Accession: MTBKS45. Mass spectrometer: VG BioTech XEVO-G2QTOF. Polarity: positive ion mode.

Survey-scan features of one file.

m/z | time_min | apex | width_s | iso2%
418.730 | 0.84 | 2.8e2 | 2 | -
532.707 | 0.84 | 5.5e2 | 1 | -
247.915 | 0.84 | 5.5e2 | 2 | -
558.831 | 0.84 | 4.7e2 | 1 | -
408.922 | 0.84 | 3.3e2 | 1 | -
196.858 | 0.84 | 2.9e2 | 1 | -
421.045 | 0.85 | 4.6e2 | 1 | -
183.960 | 0.85 | 4.4e2 | 1 | -
394.033 | 0.85 | 3.7e2 | 1 | -
151.952 | 0.85 | 3.3e2 | 1 | -
450.739 | 0.85 | 3.2e2 | 1 | -
324.963 | 0.85 | 5.9e2 | 1 | -
343.948 | 0.85 | 3.7e2 | 1 | -
435.059 | 0.85 | 5.8e2 | 1 | -
219.028 | 0.85 | 3.3e2 | 2 | -
396.872 | 0.85 | 2.7e2 | 1 | -
114.893 | 0.85 | 2.6e2 | 2 | -
365.991 | 0.85 | 5.0e2 | 1 | -
207.208 | 0.85 | 5.0e2 | 1 | -
209.955 | 0.85 | 3.2e2 | 1 | -
410.989 | 0.85 | 2.9e2 | 2 | -
195.067 | 0.85 | 4.1e2 | 1 | -
209.959 | 0.85 | 3.8e2 | 1 | -
386.967 | 0.85 | 3.0e2 | 1 | -
382.875 | 0.85 | 2.8e2 | 1 | -
480.946 | 0.86 | 3.2e2 | 1 | -
247.911 | 0.86 | 5.6e2 | 1 | -
286.789 | 0.86 | 4.3e2 | 1 | -
396.879 | 0.86 | 3.5e2 | 1 | -
133.063 | 0.86 | 3.5e2 | 1 | -
116.072 | 0.86 | 6.1e2 | 1 | -
348.782 | 0.86 | 3.7e2 | 2 | -
187.033 | 0.86 | 4.3e2 | 2 | -
171.016 | 0.86 | 3.7e2 | 1 | -
157.110 | 0.86 | 3.5e2 | 1 | -
168.009 | 0.86 | 2.7e2 | 1 | -
156.077 | 0.86 | 3.7e2 | 1 | -
399.148 | 0.86 | 2.6e2 | 1 | -
186.034 | 0.86 | 4.0e2 | 1 | -
358.924 | 0.86 | 3.6e2 | 2 | -
383.846 | 0.86 | 3.1e2 | 1 | -
134.045 | 0.87 | 5.3e2 | 1 | -
298.068 | 0.87 | 4.7e2 | 2 | -
494.853 | 0.87 | 3.1e2 | 1 | -
313.806 | 0.87 | 6.1e2 | 1 | -
449.736 | 0.87 | 5.9e2 | 1 | -
446.761 | 0.87 | 5.3e2 | 1 | -
349.008 | 0.87 | 5.2e2 | 2 | -
112.893 | 0.87 | 4.5e2 | 1 | -
411.779 | 0.87 | 6.0e2 | 1 | -
348.864 | 0.87 | 2.9e2 | 1 | -
414.756 | 0.87 | 4.2e2 | 2 | -
424.891 | 0.87 | 2.7e2 | 1 | -
189.136 | 0.87 | 4.8e2 | 2 | -
131.127 | 0.87 | 2.7e2 | 1 | -
515.712 | 0.87 | 2.6e2 | 2 | -
376.799 | 0.88 | 4.4e2 | 1 | -
120.065 | 0.88 | 3.6e2 | 1 | -
550.690 | 0.88 | 3.6e2 | 1 | -
270.205 | 0.88 | 3.4e2 | 1 | -
285.015 | 0.88 | 3.7e2 | 2 | -
279.049 | 0.88 | 3.2e2 | 1 | -
322.971 | 0.88 | 4.6e2 | 1 | -
249.039 | 0.88 | 3.8e2 | 2 | -
341.821 | 0.89 | 2.8e2 | 1 | -
265.110 | 0.89 | 4.4e2 | 1 | -
214.061 | 0.89 | 5.1e2 | 2 | -
215.021 | 0.89 | 3.7e2 | 2 | -
176.894 | 0.89 | 2.8e2 | 2 | -
214.852 | 0.89 | 2.8e2 | 1 | -
322.976 | 0.90 | 4.1e2 | 1 | -
247.059 | 0.90 | 4.0e2 | 3 | -
291.131 | 0.90 | 3.1e2 | 3 | -
222.031 | 0.90 | 3.2e2 | 1 | -
176.124 | 0.91 | 3.3e2 | 1 | -
215.018 | 0.91 | 4.0e2 | 2 | -
105.113 | 0.91 | 3.1e2 | 1 | -
133.060 | 0.91 | 5.9e2 | 1 | -
219.029 | 0.91 | 3.2e2 | 1 | -
285.012 | 0.91 | 2.9e2 | 1 | -
139.913 | 0.91 | 3.6e2 | 1 | -
215.020 | 0.92 | 4.6e2 | 1 | -
159.077 | 0.92 | 4.2e2 | 3 | -
159.052 | 0.92 | 2.7e2 | 1 | -
247.060 | 0.93 | 3.9e2 | 2 | -
159.075 | 0.93 | 3.5e2 | 1 | -
455.117 | 0.93 | 4.0e2 | 1 | -
134.045 | 0.93 | 2.9e2 | 1 | -
353.086 | 0.93 | 5.2e2 | 1 | -
372.931 | 0.93 | 4.4e2 | 1 | -
343.136 | 0.94 | 3.2e2 | 1 | -
662.099 | 0.94 | 3.0e2 | 0 | -
455.124 | 0.94 | 3.8e2 | 1 | -
299.117 | 0.94 | 3.2e2 | 1 | -
407.901 | 0.94 | 2.6e2 | 1 | -
133.062 | 0.94 | 4.2e2 | 1 | -
504.986 | 0.94 | 3.2e2 | 1 | -
273.976 | 0.94 | 2.8e2 | 1 | -
370.185 | 0.94 | 2.7e2 | 1 | -
662.084 | 0.94 | 3.4e2 | 1 | -
624.142 | 0.95 | 4.8e2 | 1 | -
191.105 | 0.95 | 4.5e2 | 1 | -
819.190 | 0.95 | 4.6e2 | 1 | -
370.176 | 0.95 | 4.4e2 | 1 | -
323.076 | 0.95 | 3.1e2 | 1 | -
203.150 | 0.95 | 5.7e2 | 2 | -
177.061 | 0.95 | 3.3e2 | 1 | -
382.082 | 0.95 | 5.5e2 | 1 | -
591.113 | 0.95 | 5.0e2 | 2 | -
372.118 | 0.95 | 4.0e2 | 2 | -
430.087 | 0.95 | 3.2e2 | 1 | -
247.056 | 0.95 | 2.7e2 | 2 | -
263.088 | 0.96 | 4.4e2 | 0 | -
383.047 | 0.96 | 3.0e2 | 1 | -
313.121 | 0.96 | 4.6e2 | 2 | -
129.016 | 0.96 | 5.3e2 | 1 | -
328.117 | 0.96 | 4.1e2 | 1 | -
313.135 | 0.96 | 4.7e2 | 1 | -
671.076 | 0.96 | 4.4e2 | 1 | -
332.135 | 0.96 | 6.2e2 | 1 | -
478.005 | 0.96 | 5.3e2 | 1 | -
462.004 | 0.96 | 3.5e2 | 2 | -
130.033 | 0.97 | 4.5e2 | 1 | -
246.063 | 0.97 | 3.0e2 | 1 | -
539.140 | 0.97 | 4.6e2 | 1 | -
133.060 | 0.97 | 4.4e2 | 4 | -
633.107 | 0.97 | 6.2e2 | 1 | -
343.115 | 0.97 | 5.7e2 | 1 | -
189.040 | 0.97 | 3.6e2 | 3 | -
163.060 | 0.97 | 3.4e2 | 2 | -
325.077 | 0.97 | 5.7e2 | 2 | -
235.027 | 0.97 | 4.7e2 | 1 | -
664.125 | 0.97 | 4.6e2 | 1 | -
263.091 | 0.97 | 4.6e2 | 1 | -
795.136 | 0.97 | 3.0e2 | 1 | -
145.050 | 0.97 | 4.9e2 | 2 | -
235.020 | 0.97 | 4.3e2 | 1 | -
477.013 | 0.97 | 4.2e2 | 2 | -
585.114 | 0.97 | 3.4e2 | 1 | -
256.085 | 0.98 | 6.4e2 | 2 | -
261.037 | 0.98 | 6.1e2 | 2 | -
133.055 | 0.98 | 4.9e2 | 1 | -
128.053 | 0.98 | 4.6e2 | 2 | -
584.126 | 0.98 | 4.5e2 | 1 | -
129.019 | 0.98 | 4.5e2 | 2 | -
461.993 | 0.98 | 4.3e2 | 1 | -
555.143 | 0.98 | 4.1e2 | 1 | -
795.149 | 0.98 | 4.0e2 | 1 | -
129.059 | 0.98 | 3.1e2 | 1 | -
554.162 | 0.98 | 5.5e2 | 1 | -
124.037 | 0.98 | 3.0e2 | 1 | -
129.037 | 0.98 | 2.8e2 | 2 | -
613.175 | 0.98 | 2.7e2 | 1 | -
612.162 | 0.98 | 4.1e2 | 1 | -
477.019 | 0.98 | 3.5e2 | 2 | -
473.159 | 0.98 | 3.1e2 | 1 | -
225.015 | 0.98 | 2.8e2 | 1 | -
146.064 | 0.98 | 5.8e2 | 2 | -
383.082 | 0.98 | 4.5e2 | 2 | -
504.171 | 0.98 | 2.6e2 | 2 | -
555.161 | 0.98 | 2.7e2 | 1 | -
276.006 | 0.98 | 2.6e2 | 1 | -
478.011 | 0.98 | 5.8e2 | 2 | -
383.077 | 0.98 | 5.7e2 | 2 | -
392.121 | 0.98 | 5.7e2 | 1 | -
261.041 | 0.98 | 5.0e2 | 1 | -
325.114 | 0.98 | 4.2e2 | 1 | -
554.170 | 0.98 | 3.7e2 | 0 | -
169.036 | 0.98 | 3.1e2 | 1 | -
323.074 | 0.98 | 2.6e2 | 1 | -
235.025 | 0.99 | 3.6e2 | 1 | -
124.040 | 0.99 | 3.3e2 | 2 | -
515.960 | 0.99 | 3.0e2 | 1 | -
397.056 | 0.99 | 6.1e2 | 2 | -
348.080 | 0.99 | 3.3e2 | 1 | -
342.130 | 0.99 | 3.2e2 | 1 | -
174.077 | 0.99 | 3.1e2 | 1 | -
332.133 | 1.00 | 4.3e2 | 2 | -
664.120 | 1.00 | 3.3e2 | 0 | -
236.021 | 1.00 | 4.2e2 | 1 | -
313.143 | 1.00 | 3.6e2 | 1 | -
210.063 | 1.00 | 3.4e2 | 2 | -
553.153 | 1.00 | 5.2e2 | 1 | -
184.078 | 1.00 | 2.8e2 | 0 | -
555.149 | 1.00 | 2.8e2 | 1 | -
348.068 | 1.00 | 3.1e2 | 1 | -
372.114 | 1.00 | 3.0e2 | 2 | -
244.093 | 1.00 | 2.8e2 | 1 | -
360.093 | 1.01 | 3.7e2 | 1 | -
250.017 | 1.01 | 3.7e2 | 1 | -
332.146 | 1.01 | 3.0e2 | 1 | -
210.066 | 1.01 | 2.8e2 | 1 | -
104.108 | 1.01 | 5.5e2 | 1 | -
157.013 | 1.01 | 3.4e2 | 2 | -
343.115 | 1.01 | 2.9e2 | 2 | -
182.028 | 1.01 | 5.6e2 | 1 | -
310.091 | 1.01 | 3.1e2 | 1 | -
131.038 | 1.01 | 2.9e2 | 1 | -
612.172 | 1.01 | 2.6e2 | 1 | -
553.163 | 1.02 | 3.0e2 | 1 | -
